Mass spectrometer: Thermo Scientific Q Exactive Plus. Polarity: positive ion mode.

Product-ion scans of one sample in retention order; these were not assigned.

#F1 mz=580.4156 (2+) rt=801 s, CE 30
strong (>30%): 87.044 89.060 117.091 175.133
medium (5-30%): 99.080 101.060 115.075 133.086 177.112 193.049 206.057 233.175 736.505 794.547 852.591 853.596 910.631 968.674

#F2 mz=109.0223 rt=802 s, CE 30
strong (>30%): 97.426
medium (5-30%): 52.154 57.147 69.865 79.404 84.717 85.944

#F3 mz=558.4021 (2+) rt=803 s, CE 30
strong (>30%): 87.044 117.091 175.133
medium (5-30%): 89.060 99.080 101.060 115.075 133.086 177.113 233.175 327.201 692.479 750.523 808.562 809.566 866.605 867.612 924.653

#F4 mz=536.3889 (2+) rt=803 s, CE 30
strong (>30%): 117.091 175.133
medium (5-30%): 87.044 89.060 101.060 115.075 118.094 133.086 177.112 233.175 283.176 648.451 706.492 764.535 765.538 822.577 823.584 880.619

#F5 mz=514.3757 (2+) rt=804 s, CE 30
strong (>30%): 87.044 117.091 175.133
medium (5-30%): 89.060 99.081 101.060 115.075 118.094 133.086 177.112 233.175 239.148 291.216 662.466 720.512 778.553 779.563 836.593

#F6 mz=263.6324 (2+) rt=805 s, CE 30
strong (>30%): 57.070 71.086
medium (5-30%): 69.070 85.101 95.086 177.061 211.111 234.114 243.119 252.124 254.626 325.084 339.100 353.113 353.153 363.138 367.130 381.147

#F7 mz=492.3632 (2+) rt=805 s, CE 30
strong (>30%): 87.044 117.091 175.133
medium (5-30%): 89.060 99.080 101.059 115.075 133.086 195.124 233.175 253.163 291.217 618.443 676.486 734.527 735.529 792.570
weak (<5%): 101.096

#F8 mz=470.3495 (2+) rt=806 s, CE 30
strong (>30%): 87.044 117.091 175.133
medium (5-30%): 89.060 99.080 115.075 118.095 133.086 233.175 291.216 384.235 632.459 690.501 748.542
weak (<5%): 71.086 101.060 151.097

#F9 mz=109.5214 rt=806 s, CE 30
strong (>30%): 51.563 63.158 70.084

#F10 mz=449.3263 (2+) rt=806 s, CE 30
strong (>30%): 89.060 133.086 362.222
medium (5-30%): 71.086 73.029 80.055 85.101 87.044 102.068 117.091 119.086 177.112 199.125 221.139 362.724 370.736 371.236 740.463

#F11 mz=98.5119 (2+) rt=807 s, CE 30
strong (>30%): 56.943 57.935 72.938 81.070 90.948 113.964
medium (5-30%): 55.055 55.935 68.135 75.819 79.055 87.004 88.005 115.964 116.972 124.999 131.974 139.988

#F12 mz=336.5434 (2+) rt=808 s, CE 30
strong (>30%): 197.996 272.004 323.536
medium (5-30%): 149.023 162.993 175.983 176.001 184.988 185.006 193.049 198.498 207.002 250.010 272.505 294.017 294.519 324.037 344.049

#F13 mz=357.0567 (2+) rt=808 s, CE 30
strong (>30%): 197.996 272.003 323.536
medium (5-30%): 149.023 175.983 176.001 184.988 193.049 198.497 207.002 250.010 272.505 294.017 294.519 324.037 325.036 336.543 344.049

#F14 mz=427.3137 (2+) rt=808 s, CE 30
strong (>30%): 85.029
medium (5-30%): 60.081 71.086 89.060 133.086 324.326 340.209
weak (<5%): 85.101 369.300

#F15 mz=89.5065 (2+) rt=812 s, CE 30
strong (>30%): 87.004 113.964 131.974
medium (5-30%): 55.935 72.938 77.999 96.009 98.512 108.958 115.964 154.990
weak (<5%): 75.496 88.004 97.009

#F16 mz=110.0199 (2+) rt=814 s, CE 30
strong (>30%): 67.912 67.916 97.425
medium (5-30%): 51.152 53.714 60.891 67.379 72.289 97.420 104.416 106.955 107.296 147.319 190.027 194.246

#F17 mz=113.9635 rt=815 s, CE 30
strong (>30%): 67.995 97.423
medium (5-30%): 63.778 78.908

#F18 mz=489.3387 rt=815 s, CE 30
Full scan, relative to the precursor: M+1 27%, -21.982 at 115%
strong (>30%): 489.339
weak (<5%): 489.191 489.222 489.458 489.486

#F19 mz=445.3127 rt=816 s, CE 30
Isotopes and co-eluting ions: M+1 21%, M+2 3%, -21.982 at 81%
strong (>30%): 445.313
weak (<5%): 445.185 445.211 445.442

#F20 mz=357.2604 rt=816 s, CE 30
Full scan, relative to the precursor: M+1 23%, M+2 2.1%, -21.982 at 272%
strong (>30%): 357.261
weak (<5%): 357.171 357.185 357.334 357.353

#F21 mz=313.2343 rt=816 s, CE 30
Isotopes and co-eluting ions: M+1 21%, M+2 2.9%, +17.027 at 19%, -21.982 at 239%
strong (>30%): 313.235
weak (<5%): 313.159 313.175 313.311

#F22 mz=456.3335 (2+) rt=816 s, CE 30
strong (>30%): 71.086 85.101 89.060 133.086
medium (5-30%): 73.029 73.065 80.055 87.044 101.060 102.068 117.091 177.112 199.125 221.139 243.152 369.230 377.744 754.478

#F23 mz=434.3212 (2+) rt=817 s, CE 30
strong (>30%): 71.086 85.101 89.060 133.086 177.112 221.138 347.217
medium (5-30%): 73.029 80.055 87.044 102.068 124.080 199.125 229.652 265.164 347.719 355.730 710.453

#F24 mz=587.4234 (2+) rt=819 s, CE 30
strong (>30%): 89.060 117.091 175.133
medium (5-30%): 87.044 97.426 99.080 101.060 115.075 131.070 133.086 177.112 233.175 237.076 750.518 808.563 866.605 924.644 925.657

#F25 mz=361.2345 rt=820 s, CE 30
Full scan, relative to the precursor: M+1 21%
strong (>30%): 361.235
weak (<5%): 249.109

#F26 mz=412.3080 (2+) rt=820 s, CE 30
strong (>30%): 71.086 85.101 89.060 133.086 325.204
medium (5-30%): 67.954 73.029 80.054 87.044 97.425 102.068 177.112 199.125 221.139 243.152 325.706 333.717 666.429

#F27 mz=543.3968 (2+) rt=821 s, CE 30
strong (>30%): 89.060 117.091 175.133
medium (5-30%): 85.101 87.044 99.080 101.060 115.075 133.086 177.113 233.175 239.149 526.405 720.512 778.554 836.596 837.596 894.640

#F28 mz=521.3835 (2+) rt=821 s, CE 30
strong (>30%): 117.091 175.133
medium (5-30%): 87.044 89.060 99.080 101.060 115.075 133.086 177.112 195.123 233.175 291.216 407.300 676.484 734.528 792.566 793.577 850.608

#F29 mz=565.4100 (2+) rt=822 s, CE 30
strong (>30%): 89.060 101.060 117.091 175.133
medium (5-30%): 87.044 99.080 110.036 115.075 133.086 177.112 193.048 233.175 283.176 291.216 706.492 764.537 822.580 880.625

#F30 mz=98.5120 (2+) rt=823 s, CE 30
strong (>30%): 56.943 57.935 72.938 81.070 113.964
medium (5-30%): 55.935 79.055 87.004 90.948 96.257 116.326 116.972 131.974 171.358 178.155

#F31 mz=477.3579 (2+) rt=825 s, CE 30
strong (>30%): 89.060 117.091 175.133
medium (5-30%): 71.086 85.101 87.044 99.080 101.060 115.075 118.094 133.086 177.112 233.175 291.218 349.259 646.473 704.515 762.555

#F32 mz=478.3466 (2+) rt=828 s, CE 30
strong (>30%): 71.086 85.101 89.060 117.091 133.086
medium (5-30%): 67.859 87.044 97.427 115.075 175.133 177.113 221.139 362.223 391.244 399.757 723.438 740.460 741.466

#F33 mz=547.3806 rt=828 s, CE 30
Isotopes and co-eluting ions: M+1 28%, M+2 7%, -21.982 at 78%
strong (>30%): 547.381
weak (<5%): 60.932

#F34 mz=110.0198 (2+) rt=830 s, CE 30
strong (>30%): 68.398 97.422 97.427 145.287
medium (5-30%): 53.085 133.803

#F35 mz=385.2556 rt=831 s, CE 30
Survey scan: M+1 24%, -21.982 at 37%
strong (>30%): 385.256
weak (<5%): 327.250

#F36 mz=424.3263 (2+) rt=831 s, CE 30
strong (>30%): 59.050 71.086 85.101 103.039 141.164 163.096 209.102 267.144 407.300
medium (5-30%): 77.060 87.044 89.060 99.117 103.075 117.091 191.091 249.133 424.325

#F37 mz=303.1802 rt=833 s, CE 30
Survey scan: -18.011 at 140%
strong (>30%): 73.029 80.055 89.060 94.942 171.014 180.101 221.105 303.181

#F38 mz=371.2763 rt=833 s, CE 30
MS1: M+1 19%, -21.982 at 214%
strong (>30%): 371.277
weak (<5%): 371.179 371.199 371.374

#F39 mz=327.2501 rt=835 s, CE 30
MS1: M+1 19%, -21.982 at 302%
strong (>30%): 327.250
weak (<5%): 98.984

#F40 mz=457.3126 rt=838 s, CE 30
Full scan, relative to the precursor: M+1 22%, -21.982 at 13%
strong (>30%): 457.313
weak (<5%): 50.924 57.070 71.086 85.101 89.060 133.086 440.356

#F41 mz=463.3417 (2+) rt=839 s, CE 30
strong (>30%): 71.086 85.101 89.060 133.086
medium (5-30%): 73.029 80.055 87.044 102.068 124.081 141.164 177.112 221.139 228.146 250.159 347.217 376.238 693.428 710.453

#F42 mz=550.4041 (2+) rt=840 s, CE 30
strong (>30%): 117.091 175.133
medium (5-30%): 87.044 89.060 97.424 99.080 101.060 101.096 115.076 118.094 133.086 177.112 233.175 291.216 734.524 792.569 850.612 851.610

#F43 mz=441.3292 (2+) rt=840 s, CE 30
strong (>30%): 71.086 85.101 89.060 133.086 354.225
medium (5-30%): 73.029 80.055 87.044 99.117 102.067 124.081 141.164 177.112 228.146 325.204 354.726 649.400 666.427

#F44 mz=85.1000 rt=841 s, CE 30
strong (>30%): 69.034 82.972

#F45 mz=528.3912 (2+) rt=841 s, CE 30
strong (>30%): 117.091 175.133
medium (5-30%): 87.044 89.060 99.080 101.060 115.075 118.094 133.086 209.139 233.175 291.216 690.501 748.540 749.544 806.585 807.587 864.625

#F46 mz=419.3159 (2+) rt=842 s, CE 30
strong (>30%): 71.086 85.101 89.060 133.086 332.212
medium (5-30%): 59.050 73.029 80.055 87.044 102.068 177.112 206.133 221.138 250.159 303.191 332.713 605.376 622.401

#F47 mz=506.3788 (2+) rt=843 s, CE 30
strong (>30%): 117.091 175.133
medium (5-30%): 87.044 89.060 99.080 101.060 101.096 115.075 233.175 291.217 349.260 407.301 704.515 762.557 820.601
weak (<5%): 118.094 223.154 763.558

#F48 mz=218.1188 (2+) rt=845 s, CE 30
strong (>30%): 69.070 113.964 131.974
medium (5-30%): 55.055 57.070 67.055 71.086 72.938 81.070 83.086 90.948 95.085 97.101 109.101 141.127 154.990 257.083 271.099

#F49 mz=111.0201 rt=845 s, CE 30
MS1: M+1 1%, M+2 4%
strong (>30%): 97.421 97.428
medium (5-30%): 77.721 81.774 82.327

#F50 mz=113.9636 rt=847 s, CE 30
strong (>30%): 54.801 61.512 78.964 79.476 91.675 94.491 102.928

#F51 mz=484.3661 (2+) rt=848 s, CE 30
strong (>30%): 89.060 117.091 175.133
medium (5-30%): 71.086 85.101 87.044 97.427 99.080 101.060 115.075 133.086 133.101 177.112 233.175 291.216 313.274 467.347 696.440

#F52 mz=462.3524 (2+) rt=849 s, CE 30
strong (>30%): 117.091 175.133
medium (5-30%): 67.892 71.086 85.101 87.044 89.060 99.080 101.096 108.086 115.075 133.086 137.106 204.154 233.175 291.217 349.258 445.326

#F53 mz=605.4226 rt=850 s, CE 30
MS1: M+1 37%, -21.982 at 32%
strong (>30%): 605.423
weak (<5%): 59.050

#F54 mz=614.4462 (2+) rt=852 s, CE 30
strong (>30%): 89.060 614.447
medium (5-30%): 85.101 87.044 101.060 103.039 117.091 133.086 141.164 177.112 341.181 597.421
weak (<5%): 99.117 131.070 147.065 175.133 191.092 399.222

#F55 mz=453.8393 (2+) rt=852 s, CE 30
strong (>30%): 71.086 85.101 87.044 89.060 117.091 133.086 175.133 233.175 437.348
medium (5-30%): 99.080 108.086 115.075 137.107 157.122 204.154 239.148 291.217 297.191

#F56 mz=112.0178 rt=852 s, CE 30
strong (>30%): 97.422
medium (5-30%): 63.910 89.550 100.535 107.424

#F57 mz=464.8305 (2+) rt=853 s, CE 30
strong (>30%): 81.031 117.091 175.133 186.124 621.420 679.460 737.502
medium (5-30%): 71.086 85.101 157.103 215.145 233.175 244.166 291.217 389.251 447.290 622.424 680.465

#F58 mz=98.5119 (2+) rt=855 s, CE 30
strong (>30%): 56.943 57.935 67.869 72.938
medium (5-30%): 50.843 52.725 52.889 55.935 55.965 60.265 65.091 81.070 90.948 113.963 114.444 116.972 131.974 164.190

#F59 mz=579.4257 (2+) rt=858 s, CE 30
strong (>30%): 117.091 175.133
medium (5-30%): 87.044 89.060 99.080 101.060 115.075 133.086 177.113 233.175 291.216 349.259 734.525 792.569 850.612 851.610 908.651 966.700

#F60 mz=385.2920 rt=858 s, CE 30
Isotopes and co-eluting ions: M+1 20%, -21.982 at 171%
strong (>30%): 385.292
weak (<5%): 385.187
